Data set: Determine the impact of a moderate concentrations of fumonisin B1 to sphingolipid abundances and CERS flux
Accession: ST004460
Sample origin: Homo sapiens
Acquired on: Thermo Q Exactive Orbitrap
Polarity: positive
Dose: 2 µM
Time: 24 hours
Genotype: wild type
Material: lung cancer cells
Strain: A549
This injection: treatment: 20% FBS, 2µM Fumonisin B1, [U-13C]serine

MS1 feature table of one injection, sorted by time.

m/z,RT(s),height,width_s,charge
372.897,93,1.7e5,18,-
380.840,93,1.7e5,19,-
692.680,93,1.5e5,16,-
362.868,94,1.5e6,17,-
582.836,94,6.2e5,19,-
558.792,94,5.1e5,17,-
378.842,94,3.9e5,19,-
518.804,94,3.8e5,18,-
274.964,94,3.2e5,19,-
516.807,94,3.0e5,18,-
602.805,94,1.8e5,18,-
309.948,94,1.6e5,25,-
584.833,94,8.1e5,20,1
318.887,94,4.9e5,20,-
452.903,94,3.2e5,24,-
726.792,94,2.5e5,20,-
574.766,94,1.8e5,16,-
704.745,94,1.6e5,19,-
540.852,95,3.9e5,20,-
576.763,95,3.2e5,14,-
370.900,95,2.1e5,18,-
343.955,95,1.8e5,27,-
348.013,95,1.6e5,20,-
660.763,95,1.6e5,18,-
718.722,95,1.4e5,14,-
526.875,95,1.1e6,24,1
598.810,95,2.3e5,19,-
386.913,96,1.7e6,23,1
722.798,96,2.4e5,20,-
460.846,97,5.3e5,22,-
724.795,97,4.2e5,19,-
586.830,97,3.9e5,20,-
320.884,97,2.9e5,21,-
454.900,97,1.8e5,22,-
680.814,97,1.6e5,13,-
656.769,97,1.5e5,16,-
261.131,97,1.4e5,24,-
246.912,97,2.1e5,24,-
403.910,98,2.3e5,16,-
608.878,98,7.6e5,21,-
666.837,98,5.3e5,22,-
690.881,98,4.6e5,18,-
664.840,98,3.9e5,20,-
542.849,98,3.7e5,20,-
682.810,98,2.3e5,18,-
520.801,98,2.1e5,18,-
287.993,98,2.1e5,27,-
331.002,98,1.7e5,23,-
312.941,98,1.6e5,29,-
524.878,99,1.2e6,22,-
606.881,99,7.6e5,23,-
245.957,99,7.2e5,26,-
299.009,99,7.2e5,27,-
402.887,99,4.6e5,21,-
484.890,99,4.5e5,20,-
528.872,99,3.6e5,21,-
600.807,99,3.5e5,19,-
264.014,99,3.1e5,34,-
622.855,99,2.8e5,19,-
470.913,99,2.7e5,21,-
388.910,99,2.7e5,21,-
668.834,99,2.5e5,23,-
610.875,99,2.4e5,22,-
221.042,99,1.8e5,21,-
566.893,99,3.0e5,19,-
624.852,99,2.9e5,18,-
401.913,99,2.0e5,15,-
704.858,99,1.7e5,15,-
296.009,99,1.6e5,27,-
692.878,99,1.6e5,14,-
482.893,100,6.5e5,19,-
688.884,100,4.7e5,18,-
748.840,100,3.3e5,13,-
328.954,100,8.4e5,28,-
400.890,100,7.1e5,19,-
476.948,100,3.5e5,22,-
746.843,100,2.7e5,18,-
706.855,100,2.0e5,14,-
548.922,101,1.4e6,23,-
550.919,101,9.2e5,21,-
285.996,101,5.9e5,31,-
740.769,101,1.7e5,19,-
262.925,101,1.5e6,23,-
564.896,101,4.4e5,20,-
246.095,101,2.0e5,24,-
327.960,101,1.7e5,18,-
296.066,102,7.6e5,16,-
276.902,102,3.8e5,18,-
646.899,102,3.2e5,16,-
355.047,102,3.1e5,16,-
640.954,102,1.8e5,17,-
534.907,102,1.7e5,21,-
425.958,102,1.6e5,21,-
712.929,102,5.0e5,15,-
426.932,102,3.7e5,17,-
316.028,102,2.0e5,21,-
590.938,102,1.8e5,17,-
389.041,102,1.7e5,21,-
228.037,103,6.6e5,32,-
656.966,103,3.2e5,16,-
648.897,103,2.6e5,15,-
344.928,103,2.2e5,24,-
261.931,103,1.7e5,21,-
549.926,103,1.7e5,19,-
630.926,103,9.3e5,18,1
342.931,103,5.6e5,24,-
450.002,103,2.3e5,22,-
738.969,103,1.6e5,14,-
654.970,104,1.1e6,15,-
424.934,104,9.3e5,18,-
362.095,104,6.7e5,12,-
392.043,104,3.9e5,20,-
394.945,104,3.6e5,30,-
714.926,104,3.6e5,14,-
728.902,104,1.8e5,15,-
492.961,104,1.0e6,20,1
506.938,104,7.6e5,18,1
670.944,104,2.9e5,13,-
367.999,104,1.9e5,27,-
278.899,104,1.6e5,20,-
374.056,104,1.5e5,14,-
258.069,104,1.4e5,22,-
574.964,105,6.8e5,16,-
491.967,105,3.8e5,17,-
655.973,105,1.9e5,15,-
474.047,106,3.5e5,17,1
679.015,106,1.5e6,14,1
310.040,106,8.8e5,23,1
736.973,106,5.0e5,14,-
664.999,106,2.5e5,16,-
333.992,106,2.0e5,24,-
326.056,106,1.9e5,17,-
556.050,106,1.8e5,10,-
532.005,106,1.6e5,15,-
327.084,106,1.4e5,20,-
612.985,107,5.1e5,15,1
588.941,107,5.0e5,16,-
582.996,107,4.7e5,18,1
269.099,107,2.5e5,23,-
340.072,108,5.2e5,18,-
517.013,108,2.3e5,14,-
449.982,108,1.7e5,16,-
500.992,108,9.4e5,16,-
558.951,108,2.6e5,17,-
300.946,108,2.5e5,20,-
434.963,108,2.2e5,19,-
241.105,108,1.7e5,18,-
296.119,108,1.6e5,21,-
613.005,108,1.5e5,17,-
530.982,109,1.0e6,15,1
418.989,109,1.2e6,20,-
516.012,109,9.5e5,16,-
694.988,109,2.3e5,15,1
367.979,109,1.7e5,18,-
464.953,109,1.5e5,14,-
352.960,110,2.1e5,15,-
225.110,110,2.0e5,21,-
311.110,110,1.9e5,27,-
255.986,110,1.5e5,28,-
311.089,111,9.3e5,20,1
336.986,111,7.8e5,24,-
271.002,111,3.8e5,25,-
270.957,111,3.8e5,23,-
325.105,111,2.3e5,27,-
353.006,111,1.8e5,17,-
368.974,111,1.7e5,16,-
531.003,111,1.7e5,20,-
283.115,113,7.4e5,20,1
353.157,113,4.7e5,22,-
299.089,113,3.8e5,19,-
286.970,113,3.3e5,23,-
287.089,113,1.6e5,21,-
295.115,113,1.3e6,21,-
267.121,113,6.4e5,35,1
277.105,113,5.6e5,23,-
291.120,113,3.8e5,23,-
369.131,113,3.5e5,17,1
225.073,113,2.6e5,21,-
292.960,113,2.5e5,18,-
449.000,113,2.1e5,15,-
251.089,113,1.7e5,27,-
382.950,113,1.5e5,16,-
313.126,113,1.5e5,23,-
297.131,115,5.8e5,56,-
226.988,115,4.4e5,20,-
290.160,115,3.4e5,24,1
271.115,115,3.3e5,23,1
355.173,115,3.2e5,52,-
255.120,115,2.9e5,26,-
293.079,115,2.5e5,20,-
307.115,115,1.8e5,30,-
265.105,115,4.5e5,34,1
309.131,115,4.2e5,35,-
313.105,115,3.9e5,29,1
337.126,115,2.0e5,29,-
281.079,115,1.8e5,28,-
255.063,115,1.5e5,28,-
411.199,115,1.4e5,75,-
357.131,116,3.1e5,25,-
283.151,116,2.3e5,23,-
